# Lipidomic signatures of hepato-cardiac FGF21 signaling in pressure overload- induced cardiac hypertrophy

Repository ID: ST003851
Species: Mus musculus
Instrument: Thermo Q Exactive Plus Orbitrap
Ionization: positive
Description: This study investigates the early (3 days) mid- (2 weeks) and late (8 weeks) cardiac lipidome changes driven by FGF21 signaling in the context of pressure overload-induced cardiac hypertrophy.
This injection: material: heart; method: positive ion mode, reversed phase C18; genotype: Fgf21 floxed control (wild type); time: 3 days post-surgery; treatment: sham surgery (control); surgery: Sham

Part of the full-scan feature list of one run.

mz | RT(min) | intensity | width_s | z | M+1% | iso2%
632.5249 | 8.18 | 6.6e5 | 7 | - | - | -
848.6141 | 8.18 | 2.6e5 | 14 | - | - | -
534.3894 | 8.18 | 1.8e5 | 13 | - | - | -
424.3625 | 8.18 | 1.2e5 | 33 | - | - | -
362.2166 | 8.18 | 9.5e4 | 33 | - | - | -
660.5571 | 8.18 | 9.0e4 | 9 | - | - | -
921.6682 | 8.19 | 3.7e5 | 8 | 1 | 56 | 17
879.6212 | 8.19 | 2.7e5 | 9 | 1 | 57 | -
656.5249 | 8.19 | 2.3e5 | 12 | - | - | -
178.1224 | 8.19 | 2.0e5 | 33 | - | - | -
893.6359 | 8.19 | 2.0e5 | 12 | 1 | 52 | -
214.2274 | 8.19 | 1.4e5 | 33 | - | - | -
348.2374 | 8.19 | 1.0e5 | 28 | - | - | -
167.1176 | 8.19 | 1.0e5 | 56 | - | - | -
684.5559 | 8.19 | 9.5e4 | 33 | - | - | -
364.2322 | 8.19 | 9.3e4 | 23 | - | - | -
366.2480 | 8.19 | 7.6e4 | 21 | - | - | -
374.3410 | 8.19 | 7.1e4 | 29 | - | - | -
788.5203 | 8.21 | 4.6e5 | 11 | 1 | 44 | -
935.6845 | 8.21 | 2.3e5 | 9 | 1 | 54 | -
826.5740 | 8.21 | 1.6e5 | 8 | 1 | 57 | -
830.6388 | 8.21 | 1.5e5 | 9 | 1 | 56 | -
173.2010 | 8.21 | 1.4e5 | 36 | - | - | -
320.2061 | 8.21 | 1.0e5 | 20 | - | - | -
422.2741 | 8.21 | 7.4e4 | 22 | - | - | -
852.6573 | 8.23 | 4.0e5 | 6 | 1 | 51 | -
655.5662 | 8.23 | 1.8e5 | 9 | 1 | 44 | -
630.5537 | 8.23 | 1.8e5 | 8 | - | - | -
832.5634 | 8.23 | 1.3e5 | 4 | - | - | -
570.4570 | 8.23 | 1.1e5 | 67 | - | - | -
798.5413 | 8.23 | 1.1e5 | 6 | - | - | -
176.1279 | 8.23 | 8.4e4 | 33 | - | - | -
424.4868 | 8.25 | 2.2e5 | 68 | - | - | -
892.6530 | 8.26 | 1.1e6 | 9 | 1 | 72 | -
779.6140 | 8.26 | 5.0e5 | 6 | 1 | 48 | -
851.5875 | 8.26 | 3.0e5 | 11 | - | - | -
878.6363 | 8.26 | 2.3e5 | 5 | - | - | -
933.6256 | 8.26 | 7.0e4 | 7 | - | - | -
385.2728 | 8.29 | 6.4e5 | 15 | - | - | -
629.5503 | 8.29 | 3.4e5 | 11 | - | - | -
625.5191 | 8.29 | 1.1e5 | 16 | - | - | -
807.6095 | 8.31 | 7.0e5 | 6 | - | - | -
584.2975 | 8.31 | 5.0e5 | 9 | 1 | 30 | -
566.2872 | 8.31 | 4.5e5 | 8 | - | - | -
834.3266 | 8.36 | 1.0e6 | 17 | - | - | -
836.3874 | 8.36 | 4.5e5 | 16 | - | - | -
833.6045 | 8.38 | 1.1e6 | 12 | - | - | -
833.8140 | 8.38 | 1.0e6 | 11 | - | - | -
838.5892 | 8.38 | 1.0e6 | 9 | - | - | -
834.8700 | 8.38 | 5.8e5 | 12 | - | - | -
833.5807 | 8.38 | 5.7e5 | 16 | - | - | -
834.9026 | 8.38 | 5.6e5 | 11 | - | - | -
209.0241 | 8.38 | 5.5e5 | 8 | - | - | -
834.2422 | 8.38 | 3.9e5 | 9 | - | - | -
502.2918 | 8.38 | 2.1e5 | 10 | - | - | -
833.7976 | 8.41 | 9.2e5 | 16 | - | - | -
208.5222 | 8.41 | 5.1e5 | 12 | - | - | -
226.1194 | 8.41 | 2.9e5 | 17 | - | - | -
195.1390 | 8.41 | 2.8e5 | 12 | - | - | -
835.3866 | 8.43 | 8.9e5 | 13 | - | - | -
835.2602 | 8.43 | 5.2e5 | 9 | - | - | -
185.0762 | 8.46 | 9.1e5 | 14 | - | - | -
765.5251 | 8.46 | 2.8e5 | 17 | - | - | -
208.7707 | 8.48 | 1.0e6 | 17 | - | - | -
780.5910 | 8.48 | 4.2e5 | 10 | - | - | -
768.5520 | 8.51 | 1.5e6 | 11 | 1 | 54 | -
1458.0871 | 8.51 | 3.2e5 | 8 | - | - | -
609.5238 | 8.51 | 2.5e5 | 11 | - | - | -
195.6581 | 8.51 | 1.8e5 | 13 | - | - | -
858.5864 | 8.55 | 3.8e5 | 19 | - | - | -
195.6602 | 8.55 | 3.6e5 | 10 | - | - | -
195.6846 | 8.55 | 3.1e5 | 10 | - | - | -
223.1110 | 8.55 | 9.4e4 | 9 | - | - | -
780.5526 | 8.57 | 1.6e6 | 10 | 1 | 57 | -
195.5467 | 8.57 | 7.5e5 | 11 | - | - | -
790.7741 | 8.57 | 5.7e5 | 11 | 1 | 76 | -
1465.1649 | 8.57 | 5.5e5 | 11 | 1 | 107 | 42
767.5760 | 8.57 | 3.3e5 | 23 | - | - | -
195.5440 | 8.57 | 3.3e5 | 13 | - | - | -
790.5366 | 8.57 | 2.8e5 | 23 | - | - | -
164.1430 | 8.57 | 2.2e5 | 11 | - | - | -
856.5603 | 8.57 | 2.1e5 | 21 | - | - | -
772.5236 | 8.59 | 4.5e5 | 11 | 1 | 44 | -
893.6554 | 8.59 | 3.8e5 | 17 | - | - | -
574.9172 | 8.59 | 3.8e5 | 10 | 2 | 76 | -
789.7658 | 8.59 | 3.1e5 | 11 | - | - | -
1479.1526 | 8.59 | 3.0e5 | 9 | 1 | 87 | -
367.3073 | 8.59 | 2.0e5 | 9 | - | - | -
178.1587 | 8.59 | 2.0e5 | 8 | - | - | -
816.5894 | 8.59 | 1.8e5 | 24 | - | - | -
586.5226 | 8.59 | 1.8e5 | 6 | - | - | -
1496.1031 | 8.59 | 1.0e5 | 8 | - | - | -
756.5504 | 8.62 | 1.7e6 | 12 | 1 | 51 | -
337.2729 | 8.62 | 5.1e5 | 11 | - | - | -
152.1067 | 8.62 | 1.3e5 | 26 | - | - | -
171.1852 | 8.64 | 9.2e5 | 14 | 1 | 20 | -
837.5454 | 8.64 | 5.6e5 | 15 | 1 | 53 | -
665.5139 | 8.64 | 4.9e5 | 10 | 1 | 42 | -
535.8760 | 8.64 | 2.1e5 | 10 | - | - | -
344.2271 | 8.64 | 1.9e5 | 29 | - | - | -
